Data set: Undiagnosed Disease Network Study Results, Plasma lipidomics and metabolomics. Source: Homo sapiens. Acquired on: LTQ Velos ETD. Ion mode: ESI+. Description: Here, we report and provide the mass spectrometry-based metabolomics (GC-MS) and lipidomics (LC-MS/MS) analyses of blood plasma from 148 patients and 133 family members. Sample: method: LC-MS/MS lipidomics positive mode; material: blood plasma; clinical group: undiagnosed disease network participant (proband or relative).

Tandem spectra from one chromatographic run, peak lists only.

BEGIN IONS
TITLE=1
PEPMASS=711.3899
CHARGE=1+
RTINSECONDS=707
653.3361 7
626.4175 14
625.4048 3
458.2358 55
457.2334 100
454.2971 5
440.2273 5
439.2204 9
377.2691 3
359.2603 3
337.2741 9
228.2039 4
227.2013 17
195.0029 7
120.9663 7
END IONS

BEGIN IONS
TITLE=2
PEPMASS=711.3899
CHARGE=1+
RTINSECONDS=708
702.3892 3
694.1981 9
693.2443 32
692.2334 14
675.4088 3
666.9240 3
653.3419 66
652.1274 6
651.1753 11
649.0360 5
630.3628 3
629.3561 3
626.3893 30
625.5027 10
597.2787 4
575.0757 6
552.6428 4
458.1297 72
457.1592 100
455.3588 4
454.1861 9
439.3260 5
437.1629 3
391.1422 5
374.1133 4
357.1180 3
241.1702 3
227.1134 14
END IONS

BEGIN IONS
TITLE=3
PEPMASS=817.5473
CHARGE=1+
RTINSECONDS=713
688.2763 14
632.1803 100
576.2357 94
575.3046 5
219.1424 10
END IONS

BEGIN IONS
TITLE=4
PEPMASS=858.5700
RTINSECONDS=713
840.5827 14
822.5880 7
802.4674 100
801.2817 17
773.3680 12
761.3419 3
746.3123 10
712.3611 3
600.2831 3
358.1942 4
END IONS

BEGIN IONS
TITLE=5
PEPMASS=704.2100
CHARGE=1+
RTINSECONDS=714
695.1882 5
687.3361 9
686.3780 11
685.2690 4
668.9731 100
652.8948 13
643.4674 6
619.3238 14
521.1396 8
464.9909 9
447.0949 86
446.1100 28
444.9560 26
431.1165 60
430.2805 17
428.9926 25
373.0720 36
372.0916 19
371.0772 25
357.0340 31
356.0017 5
354.9927 18
298.9626 7
296.9634 9
282.1699 4
281.0896 8
225.0326 13
222.9163 18
END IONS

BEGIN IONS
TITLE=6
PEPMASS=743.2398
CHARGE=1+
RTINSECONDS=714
726.4097 17
725.5115 100
724.4983 30
708.6135 15
699.3156 11
687.2988 28
686.3124 16
685.3487 21
684.6350 19
680.9230 12
679.9327 27
658.6429 17
657.5721 51
655.6697 20
627.3305 11
626.1741 15
613.4188 13
611.4437 10
595.1572 19
582.6747 12
457.4256 12
430.8888 15
407.7925 12
389.2440 14
364.9864 11
291.3392 21
277.1114 10
171.0735 11
END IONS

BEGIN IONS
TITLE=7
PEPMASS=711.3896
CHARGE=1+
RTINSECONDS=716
693.4294 5
653.2001 100
652.2545 5
626.2394 11
227.1084 8
END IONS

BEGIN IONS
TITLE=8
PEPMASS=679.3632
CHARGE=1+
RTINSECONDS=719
662.4074 82
661.5394 35
658.9380 16
658.0291 100
645.3007 11
643.5607 42
642.7725 19
623.2499 21
621.6018 13
619.6062 30
618.6185 8
600.9474 12
594.8162 10
586.9278 8
549.4349 24
531.5161 12
528.2721 11
519.5413 18
504.0325 15
429.0259 10
413.3927 16
409.1075 12
397.2397 7
359.1911 14
347.0037 9
331.2402 22
329.0931 12
297.2747 15
END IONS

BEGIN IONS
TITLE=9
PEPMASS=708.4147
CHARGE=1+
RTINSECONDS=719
621.3121 100
583.0283 23
557.7316 22
533.3200 21
509.1773 32
490.4946 26
479.6543 22
475.7724 26
453.1017 29
425.2150 30
370.4075 27
363.0488 21
325.0634 21
316.3109 19
229.0815 21
215.9012 19
184.0723 37
120.0246 21
117.1383 17
END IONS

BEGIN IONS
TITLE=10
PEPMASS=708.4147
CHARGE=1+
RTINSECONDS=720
691.4932 4
690.5499 4
689.4928 4
672.3865 3
662.5624 3
623.1420 5
622.2647 10
621.2610 100
565.1638 3
184.2247 3
END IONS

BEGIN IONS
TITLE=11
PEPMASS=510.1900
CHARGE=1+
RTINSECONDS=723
510.1885 43
454.1264 39
453.1215 33
398.0636 11
397.0593 11
298.1285 6
297.1250 7
280.1176 17
279.1143 20
242.0657 6
241.0626 12
239.0761 56
238.0802 24
237.0795 70
224.0554 44
223.0520 100
175.0155 4
END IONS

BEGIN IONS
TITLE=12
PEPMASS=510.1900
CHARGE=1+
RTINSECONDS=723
461.1365 100
460.3327 8
454.1404 54
453.1451 35
280.2078 3
279.0907 4
239.1112 16
238.1766 9
237.0799 15
223.1037 8
END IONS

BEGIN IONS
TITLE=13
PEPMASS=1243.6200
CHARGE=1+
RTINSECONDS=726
623.2568 51
622.2574 100
621.2025 60
510.1630 3
END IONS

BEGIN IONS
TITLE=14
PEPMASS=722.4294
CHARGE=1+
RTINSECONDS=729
705.5443 100
704.3569 13
703.5628 11
699.2429 7
685.5971 9
677.5610 9
676.4006 45
662.5287 12
661.5679 10
659.3666 46
658.5920 16
630.6942 16
629.5927 8
626.8676 8
621.2969 29
613.3724 10
610.4000 8
603.5608 17
586.2596 22
522.4476 8
503.3417 8
480.2797 9
471.1034 27
426.3374 8
363.2554 7
291.3217 9
277.2101 9
185.0428 7
END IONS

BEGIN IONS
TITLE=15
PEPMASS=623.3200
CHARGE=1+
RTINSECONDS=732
623.3177 100
567.2589 1
566.2517 2
511.1940 1
510.1903 2
435.1600 12
434.1577 38
433.1548 22
378.0954 4
377.0924 4
322.0305 1
321.0294 2
296.1118 2
295.1099 2
280.1182 1
279.1147 2
246.0011 1
244.9979 4
239.0458 1
223.0517 1
189.1638 1
148.1202 3
147.1171 5
END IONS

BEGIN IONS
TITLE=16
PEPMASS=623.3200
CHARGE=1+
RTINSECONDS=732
567.1611 100
566.1725 34
565.1677 4
511.1122 40
510.1213 19
509.2049 5
455.0604 3
454.0369 5
435.0619 8
434.0672 33
433.0622 24
378.0185 3
377.0307 3
337.0974 8
336.1206 10
335.1277 6
280.0320 4
279.0287 5
273.2103 5
272.1265 10
271.1339 7
242.2292 6
241.1250 4
216.1364 3
215.1015 4
END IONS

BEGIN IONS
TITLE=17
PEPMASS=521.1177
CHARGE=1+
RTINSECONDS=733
513.0503 6
509.1648 13
415.0304 11
400.9872 7
299.0622 50
281.0515 79
265.8808 5
247.1730 5
225.0431 40
223.0640 100
221.0763 5
208.1805 5
207.0313 13
190.0365 5
163.0887 6
149.0450 17
131.0284 5
END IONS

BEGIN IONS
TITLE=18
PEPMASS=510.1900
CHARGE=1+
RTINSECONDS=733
510.1892 40
454.1262 30
453.1205 11
398.0623 7
298.1300 4
297.1252 4
280.1180 8
279.1151 7
242.0656 3
239.0763 77
238.0802 34
237.0797 100
224.0553 26
223.0522 35
END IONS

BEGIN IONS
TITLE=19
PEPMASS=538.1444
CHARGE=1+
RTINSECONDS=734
513.7949 7
509.1708 8
357.8627 5
312.7965 5
186.9398 5
184.0737 12
154.0286 5
151.9251 6
150.8103 7
104.1069 100
101.0895 5
96.9897 5
93.0570 5
END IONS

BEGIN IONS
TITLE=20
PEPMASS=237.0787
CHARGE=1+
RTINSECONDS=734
219.0990 100
207.1418 35
202.1009 9
201.0125 12
196.1664 6
194.0821 27
191.0958 7
179.1046 38
177.2297 4
168.0235 7
163.1012 11
160.1267 5
152.0513 5
149.1192 13
147.1906 5
127.1085 24
122.9575 6
109.0904 24
105.0617 12
104.0980 85
END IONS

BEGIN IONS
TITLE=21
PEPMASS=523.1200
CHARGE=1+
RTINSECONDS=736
514.0566 4
511.9726 7
507.1079 4
505.2295 99
504.6136 8
493.3583 4
492.5722 6
491.0815 8
479.8948 4
479.2419 6
477.4560 4
419.2265 4
387.0610 5
385.2394 6
300.8908 54
299.9412 11
299.0548 60
298.0474 17
297.0345 30
283.1560 98
282.0741 32
281.0555 100
227.2396 8
225.0720 50
224.0733 33
223.0038 53
209.0769 11
207.0085 7
END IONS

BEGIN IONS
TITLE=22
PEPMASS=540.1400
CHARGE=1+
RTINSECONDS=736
523.0667 100
521.7174 6
481.4542 4
478.6650 4
455.3301 5
END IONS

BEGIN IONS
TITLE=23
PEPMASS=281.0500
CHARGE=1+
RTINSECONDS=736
267.1436 6
265.0773 12
264.2196 5
263.2706 100
245.2655 6
240.9475 3
239.1013 7
235.0966 14
225.0492 15
223.2202 6
222.1525 4
221.1925 8
218.0944 10
211.2316 8
207.1838 49
206.1107 38
204.9410 20
197.0953 7
193.2315 14
167.8488 10
165.0490 6
153.1931 7
150.0296 4
123.0382 8
121.0237 4
111.0221 3
104.9744 5
98.9360 7
END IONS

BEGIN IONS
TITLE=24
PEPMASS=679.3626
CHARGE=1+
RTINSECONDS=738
662.5469 56
661.4293 100
651.4517 7
643.6735 69
633.1989 10
623.4772 45
619.6196 11
618.7320 10
594.9517 12
594.2511 32
591.3410 25
581.1248 8
577.1973 9
566.2694 12
549.1698 18
543.5174 37
539.0406 11
535.2874 16
530.3547 9
433.4156 15
428.3050 13
419.2364 11
417.3982 18
401.1116 11
397.4023 8
363.1603 8
359.1668 10
323.0797 9
END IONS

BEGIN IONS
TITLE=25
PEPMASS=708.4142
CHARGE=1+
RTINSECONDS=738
691.4300 27
690.8141 18
690.0588 22
676.7543 7
663.5366 6
659.4521 4
650.4390 5
649.8238 8
648.7032 10
645.2925 4
633.5009 10
624.0858 10
623.3937 9
622.5681 20
621.2900 100
619.5150 6
587.3819 5
555.4329 5
538.4953 10
528.3887 4
522.2912 5
513.9779 9
485.4379 5
467.7665 10
463.2628 5
425.1393 10
387.0359 4
234.2103 4
END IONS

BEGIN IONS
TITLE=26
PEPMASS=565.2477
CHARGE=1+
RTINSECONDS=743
548.3237 4
547.4426 5
509.1029 100
505.2213 3
477.0641 3
453.1602 6
335.1183 21
279.0194 6
271.1145 11
241.2213 5
215.0626 3
END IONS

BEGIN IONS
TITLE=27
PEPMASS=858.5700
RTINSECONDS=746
841.3637 20
840.4940 54
822.3397 12
801.3150 22
800.3906 20
798.9940 13
798.2332 11
795.0112 18
774.1055 58
773.1519 100
761.3230 19
745.1529 24
743.5551 17
712.5942 17
662.6021 21
648.3486 10
643.1904 18
639.6481 11
608.0792 10
598.3987 17
597.3339 10
589.6902 10
524.1575 12
520.9595 10
480.0589 10
474.0356 15
419.2477 11
357.1356 11
END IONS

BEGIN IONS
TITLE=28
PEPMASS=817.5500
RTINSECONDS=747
800.5027 23
799.7001 19
798.9809 5
783.6920 4
757.6212 4
744.3672 43
743.3958 12
733.0737 6
732.0684 5
688.2533 100
632.3104 18
631.4146 4
576.2018 13
481.1821 8
457.2277 10
327.3047 4
184.0110 8
END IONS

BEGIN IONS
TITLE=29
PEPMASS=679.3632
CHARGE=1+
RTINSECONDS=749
670.7383 9
662.3315 100
661.4246 79
643.3058 12
633.5275 9
623.3552 48
621.2701 41
619.2139 35
616.9683 9
605.4161 17
594.3119 45
593.3599 25
591.3321 9
587.3971 9
549.3542 26
547.0706 11
543.2473 8
531.3339 14
517.3244 20
507.3249 8
499.2958 10
490.3434 8
459.0719 11
456.3081 11
420.2931 8
413.2195 10
359.1868 10
343.0160 9
END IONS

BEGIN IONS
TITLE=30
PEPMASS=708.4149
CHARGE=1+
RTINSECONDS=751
691.3928 100
690.4608 57
689.6491 25
673.3603 15
672.1905 38
663.5565 11
662.8416 12
650.3225 35
648.3521 23
645.0585 14
639.0251 18
634.1397 16
624.1757 15
623.2670 69
622.4684 22
621.3080 63
594.3295 11
578.2972 13
572.1907 40
546.8010 11
533.1652 16
508.2217 13
451.3475 11
437.2087 37
434.0182 10
386.2674 12
298.2943 19
171.1648 10
END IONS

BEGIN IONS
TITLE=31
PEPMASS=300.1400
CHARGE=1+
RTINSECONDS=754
283.2556 100
282.3196 80
272.2665 9
265.2637 6
257.1953 3
254.1807 5
245.0717 23
242.0648 3
239.9913 26
238.2481 6
235.1974 3
212.1484 6
211.1920 3
193.9907 6
161.0768 8
156.0919 4
144.0252 5
129.1666 4
127.0522 4
114.0697 9
109.0237 6
99.0139 8
97.0012 11
83.0743 6
END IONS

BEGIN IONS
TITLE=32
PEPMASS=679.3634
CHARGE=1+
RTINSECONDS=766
662.3915 100
661.3823 81
660.7646 11
644.4024 10
643.4740 19
635.3995 9
631.3685 8
623.0734 25
621.2843 24
619.0974 23
616.0821 11
607.4732 14
605.5084 8
594.9486 7
594.2923 11
591.4252 16
565.2928 9
549.3675 12
547.5644 7
543.0986 16
521.5228 10
519.2641 8
505.4387 9
493.4667 8
491.3732 7
401.2828 7
363.2101 7
345.1473 8
END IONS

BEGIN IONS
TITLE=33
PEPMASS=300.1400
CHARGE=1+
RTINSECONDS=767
283.7531 4
283.0234 76
282.2241 100
272.0517 4
263.9585 12
259.0782 7
257.0798 11
256.2410 13
254.9853 13
254.2286 10
242.0480 8
241.0330 14
240.0136 27
226.9982 6
226.1279 5
212.1611 4
204.0541 5
185.1470 5
183.9048 6
169.9341 3
168.1096 8
165.0217 20
155.1650 5
144.0575 6
130.1275 5
123.1084 6
108.0206 4
102.0754 7
END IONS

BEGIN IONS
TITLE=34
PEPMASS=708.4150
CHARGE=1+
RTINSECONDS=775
708.4185 61
699.4828 10
691.3231 35
690.4539 26
673.5674 13
651.3359 7
650.1825 17
648.9680 9
647.9406 14
645.1994 6
634.5640 6
623.8077 11
622.9339 31
621.2957 10
612.9911 4
605.5130 5
593.9861 9
587.0867 6
572.2552 8
536.2720 4
535.4430 4
464.3484 5
438.1519 6
437.1061 100
371.1704 5
367.0954 6
338.1385 4
335.6690 6
END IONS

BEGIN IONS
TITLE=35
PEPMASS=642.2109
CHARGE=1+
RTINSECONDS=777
429.0912 6
371.0974 6
359.0293 12
355.0702 100
341.0186 18
299.0620 15
285.0100 17
281.0514 23
266.9991 14
237.0795 47
225.0421 7
223.0635 15
221.0849 6
149.0449 5
END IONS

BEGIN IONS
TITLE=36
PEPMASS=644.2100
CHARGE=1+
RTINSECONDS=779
627.3857 4
609.0950 32
595.1302 100
594.4728 26
593.1876 12
579.0617 7
558.8900 3
447.0432 49
446.0659 12
445.0570 12
373.0763 61
372.0873 21
371.1093 34
356.9403 47
355.9643 13
354.9785 26
225.0144 6
224.1049 4
223.0711 23
208.9976 7
206.9279 6
END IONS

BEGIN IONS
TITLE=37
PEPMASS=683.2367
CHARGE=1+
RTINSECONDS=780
673.4246 16
666.5300 39
665.6682 41
664.7054 18
657.0903 13
640.1590 13
638.8289 28
625.4165 16
623.1996 59
621.1388 25
619.7779 14
609.3508 21
598.9581 30
597.9562 100
589.1071 17
570.1424 29
567.1285 15
553.3573 12
548.0580 18
545.3213 25
539.6318 17
461.3535 12
460.3542 15
437.1508 25
421.5051 15
384.2565 17
369.3846 15
357.3792 32
END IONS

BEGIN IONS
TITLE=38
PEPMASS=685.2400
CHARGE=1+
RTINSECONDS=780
668.5342 100
667.4252 87
656.5829 10
651.4903 7
636.2840 10
627.2863 11
624.8135 8
601.1099 30
600.1743 54
597.3585 7
592.3293 12
570.5378 31
549.0196 37
543.2816 13
460.3427 19
437.4320 9
419.4526 22
416.3037 13
413.2816 17
409.2348 17
383.1904 9
379.0732 8
371.1119 8
367.1908 10
327.1473 28
284.2545 8
240.8951 15
239.2669 8
END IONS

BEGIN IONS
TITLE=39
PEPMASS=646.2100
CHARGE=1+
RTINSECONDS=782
629.3563 4
628.4984 7
611.2203 20
610.3519 5
598.6612 3
597.0809 100
596.4054 26
595.3100 9
581.0971 4
449.2601 14
447.2684 9
375.0559 16
374.1566 8
373.0706 19
372.2067 9
371.1848 4
359.0677 8
358.1600 7
357.1367 28
356.1541 8
355.1093 7
225.0895 4
223.1418 3
END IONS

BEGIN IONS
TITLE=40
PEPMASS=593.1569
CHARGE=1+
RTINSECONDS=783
584.8661 41
577.0688 12
576.2701 10
575.4050 23
574.5953 16
557.6411 3
535.2255 6
533.4684 6
532.7089 5
519.1908 3
509.1147 3
508.1089 12
495.1686 4
477.1651 4
463.4502 3
458.7547 10
371.0363 27
355.0067 100
281.1161 3
162.9704 7
END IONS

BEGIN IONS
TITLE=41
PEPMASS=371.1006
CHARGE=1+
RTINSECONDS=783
355.0706 92
339.0384 3
299.0622 8
285.0102 100
281.0515 11
266.9993 62
149.0450 7
END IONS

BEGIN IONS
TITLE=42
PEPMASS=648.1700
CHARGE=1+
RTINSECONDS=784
631.4004 24
630.6313 44
629.4415 23
613.0540 30
611.4668 9
601.2812 9
599.6404 15
598.9547 100
597.6255 23
587.8872 17
585.3011 13
573.5885 8
563.1070 16
474.1987 13
451.0956 19
449.0423 10
448.0367 8
377.0045 13
375.1097 47
374.0036 9
373.1453 9
361.1479 21
360.0498 14
359.1295 19
358.1209 19
357.0711 9
237.1282 15
226.0796 8
END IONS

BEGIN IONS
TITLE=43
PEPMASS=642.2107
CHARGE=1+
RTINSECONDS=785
597.7471 5
569.0341 7
526.1014 5
465.4580 6
412.4069 7
359.0286 12
355.0705 100
341.0143 14
307.8555 6
299.0614 12
285.0088 13
281.0518 25
267.0002 12
237.0800 49
236.0769 6
223.0642 8
213.2701 6
210.8787 6
176.1321 6
134.1436 6
101.8981 6
END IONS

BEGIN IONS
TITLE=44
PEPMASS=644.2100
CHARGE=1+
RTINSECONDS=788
627.6542 4
609.2585 14
595.6111 4
594.9872 100
579.1007 8
447.1785 27
446.1725 10
373.1731 28
372.1029 15
371.0837 13
357.0837 25
356.1328 5
355.0355 8
225.1143 3
224.2163 4
223.1433 4
END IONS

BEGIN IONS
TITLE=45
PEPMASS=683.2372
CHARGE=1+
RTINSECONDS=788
665.4263 100
661.3627 10
627.4822 10
625.3867 15
623.4366 15
622.5020 34
607.4781 22
599.1054 18
598.3395 32
595.0344 18
585.3344 12
584.1226 16
582.3094 21
568.4229 12
565.5319 9
563.3674 12
557.3895 10
520.5256 15
489.1576 11
484.4559 14
480.0953 10
449.1920 13
437.3555 10
428.1106 10
385.4066 26
352.9997 10
299.1098 15
295.2223 26
END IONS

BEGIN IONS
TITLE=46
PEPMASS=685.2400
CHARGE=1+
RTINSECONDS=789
676.7559 19
675.5054 28
673.4677 13
668.4485 100
667.6401 44
666.4674 40
650.2562 17
649.2715 10
648.5507 12
627.6584 29
626.5107 12
616.0636 9
603.0436 13
599.9259 11
597.4522 12
570.3563 14
568.1176 39
566.5366 9
543.3373 15
439.2942 15
411.2131 15
351.0771 13
331.2123 27
315.1866 12
306.8666 15
295.2721 19
266.2075 10
237.1235 10
END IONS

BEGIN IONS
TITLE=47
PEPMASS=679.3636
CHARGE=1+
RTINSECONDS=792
662.3970 100
661.2870 99
649.5212 9
635.0806 8
633.4757 20
632.7188 5
623.3208 14
621.3343 17
619.2860 22
618.1927 6
605.4517 10
604.5839 9
597.3790 5
595.1426 11
594.2369 25
567.3423 12
549.3487 11
543.3981 18
522.2679 5
505.3079 7
483.3509 6
447.4625 7
444.3102 5
357.1721 6
345.2896 5
271.2015 7
265.1532 6
235.1792 5
END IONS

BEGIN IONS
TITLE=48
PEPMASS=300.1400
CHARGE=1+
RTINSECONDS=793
283.2663 100
282.2795 93
272.7253 12
259.1473 7
258.0995 4
254.2498 27
248.1580 4
245.1830 5
241.2455 11
240.2556 46
230.1036 4
229.1633 8
210.0991 5
208.0154 5
201.1847 9
199.0968 10
196.2126 44
187.2231 6
180.0833 9
178.2248 6
159.0118 14
158.1159 5
157.0342 8
154.0734 16
113.0812 15
109.0564 15
97.1227 9
69.1016 10
END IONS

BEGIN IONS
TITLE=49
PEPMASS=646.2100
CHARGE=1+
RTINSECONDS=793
589.4155 92
465.3833 99
385.1081 84
301.8092 83
215.7609 76
215.7534 74
171.1639 100
142.0260 76
100.9870 81
END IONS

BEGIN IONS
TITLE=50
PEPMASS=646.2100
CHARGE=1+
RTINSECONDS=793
637.9983 35
629.4677 100
628.6628 67
627.7747 48
611.2432 17
602.3443 21
597.0929 66
595.6644 15
593.6246 15
586.0182 16
584.6165 16
583.6183 46
561.1783 30
555.7256 19
546.8871 20
487.4124 12
474.9523 27
460.4570 13
449.1084 14
385.3934 14
374.2057 14
373.1368 20
370.9395 22
358.2309 16
357.1199 22
253.1677 14
224.9807 16
223.1313 15
END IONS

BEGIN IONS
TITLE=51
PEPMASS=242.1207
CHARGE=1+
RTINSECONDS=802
225.1721 66
224.1071 100
223.0573 9
214.0841 7
207.1004 9
206.1030 24
200.0950 34
196.8338 7
196.1740 5
195.1385 39
184.1268 14
183.1021 30
182.0310 92
180.0429 5
178.9989 15
169.1044 9
168.1631 13
166.9448 6
164.0307 5
157.0570 5
155.0571 4
153.9381 4
139.0608 4
137.1282 19
128.1391 4
102.0397 4
101.1390 3
80.9226 3
END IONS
